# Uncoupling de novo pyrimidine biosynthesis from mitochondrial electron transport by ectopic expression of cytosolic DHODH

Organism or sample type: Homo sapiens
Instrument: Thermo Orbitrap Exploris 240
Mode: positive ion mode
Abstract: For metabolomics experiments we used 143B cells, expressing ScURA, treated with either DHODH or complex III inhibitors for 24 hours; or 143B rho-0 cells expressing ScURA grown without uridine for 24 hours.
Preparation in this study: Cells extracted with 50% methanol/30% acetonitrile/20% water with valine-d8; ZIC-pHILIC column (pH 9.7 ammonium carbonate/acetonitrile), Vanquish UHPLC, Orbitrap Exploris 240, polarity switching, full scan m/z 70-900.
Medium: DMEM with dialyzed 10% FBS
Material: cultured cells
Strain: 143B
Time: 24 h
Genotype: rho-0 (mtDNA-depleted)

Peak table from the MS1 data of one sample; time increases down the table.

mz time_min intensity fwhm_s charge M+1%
61.423 14.59 4.1e5 13 - -
168.941 14.59 3.7e5 18 - -
68.728 14.59 3.5e5 15 - -
317.916 14.59 3.2e5 12 - -
292.921 14.59 3.2e5 11 - -
559.856 14.59 3.0e5 12 - -
625.803 14.59 3.0e5 10 - -
663.848 14.59 2.6e5 9 - -
789.822 14.59 2.5e5 12 - -
466.843 14.59 2.4e5 14 - -
466.855 14.59 2.3e5 15 - -
666.322 14.59 2.3e5 9 - -
65.870 14.59 2.3e5 13 - -
477.846 14.59 2.2e5 13 - -
870.703 14.59 1.9e5 12 - -
635.322 14.59 1.9e5 7 - -
578.846 14.59 1.8e5 23 - -
885.798 14.59 1.8e5 15 1 65
102.974 14.59 1.7e5 11 - -
886.767 14.59 1.7e5 13 - -
621.856 14.59 1.7e5 15 - -
142.967 14.59 1.5e5 12 - -
171.063 14.59 1.5e5 14 - -
202.922 14.59 1.4e5 21 - -
123.055 14.59 1.4e5 12 - -
65.867 14.59 1.4e5 15 - -
82.090 14.59 1.0e5 13 - -
111.712 14.59 9.4e4 14 - -
130.958 14.60 8.8e5 19 - -
234.924 14.60 7.0e5 10 - -
605.793 14.60 6.0e5 10 - -
274.919 14.60 6.0e5 11 - -
655.833 14.60 5.4e5 13 - -
464.857 14.60 5.4e5 15 - -
561.829 14.60 5.2e5 12 - -
448.851 14.60 5.2e5 15 - -
802.785 14.60 4.5e5 10 - -
234.928 14.60 3.7e5 14 - -
813.776 14.60 3.6e5 9 - -
862.813 14.60 3.3e5 14 - -
499.828 14.60 3.3e5 9 - -
677.815 14.60 3.3e5 12 - -
699.797 14.60 3.0e5 11 1 59
731.753 14.60 2.9e5 7 - -
675.341 14.60 2.9e5 7 2 51
340.893 14.60 2.9e5 13 - -
274.923 14.60 2.8e5 12 - -
697.323 14.60 2.7e5 8 2 77
740.784 14.60 2.7e5 11 - -
381.904 14.60 2.7e5 14 1 41
718.834 14.60 2.6e5 13 - -
865.287 14.60 2.4e5 12 - -
380.859 14.60 2.2e5 7 - -
62.981 14.60 2.1e5 13 - -
843.305 14.60 2.0e5 15 - -
70.316 14.60 2.0e5 13 - -
72.759 14.60 2.0e5 7 - -
721.779 14.60 1.9e5 10 - -
85.221 14.60 1.7e5 5 - -
613.340 14.60 1.7e5 10 2 69
234.904 14.60 1.7e5 8 - -
292.877 14.60 1.5e5 18 - -
494.864 14.60 1.5e5 16 - -
624.331 14.60 1.5e5 15 - -
254.932 14.60 1.4e5 16 - -
340.900 14.60 1.4e5 7 - -
274.894 14.60 1.3e5 8 - -
519.825 14.60 1.2e5 13 - -
122.058 14.60 9.4e4 12 - -
519.838 14.62 4.4e5 14 - -
875.776 14.62 2.9e5 11 - -
762.766 14.62 2.0e5 13 - -
297.921 14.62 2.0e5 17 - -
128.961 14.62 1.7e5 16 - -
602.349 14.62 1.6e5 14 - -
476.828 14.62 1.4e5 20 - -
666.775 14.62 1.4e5 7 - -
551.340 14.62 1.4e5 10 - -
166.975 14.62 1.2e5 21 - -
644.841 14.62 1.2e5 7 - -
210.943 14.62 1.2e5 14 - -
95.219 14.62 1.1e5 8 - -
185.115 14.62 9.2e4 9 - -
824.800 14.62 8.9e4 12 - -
256.059 14.62 8.7e4 22 - -
79.725 14.62 8.1e4 17 - -
212.936 14.63 5.1e5 19 - -
128.958 14.63 4.8e5 6 - -
173.078 14.63 4.5e5 23 - -
633.349 14.63 1.6e5 10 - -
168.952 14.63 1.5e5 9 - -
600.829 14.63 1.3e5 20 - -
296.051 14.63 1.0e5 8 - -
128.950 14.65 1.0e6 8 - -
590.856 14.65 3.9e5 14 - -
168.942 14.65 2.9e5 11 - -
594.833 14.65 2.1e5 14 - -
730.796 14.65 1.1e5 7 - -
202.924 14.65 8.1e4 9 - -
216.066 14.65 7.6e4 13 - -
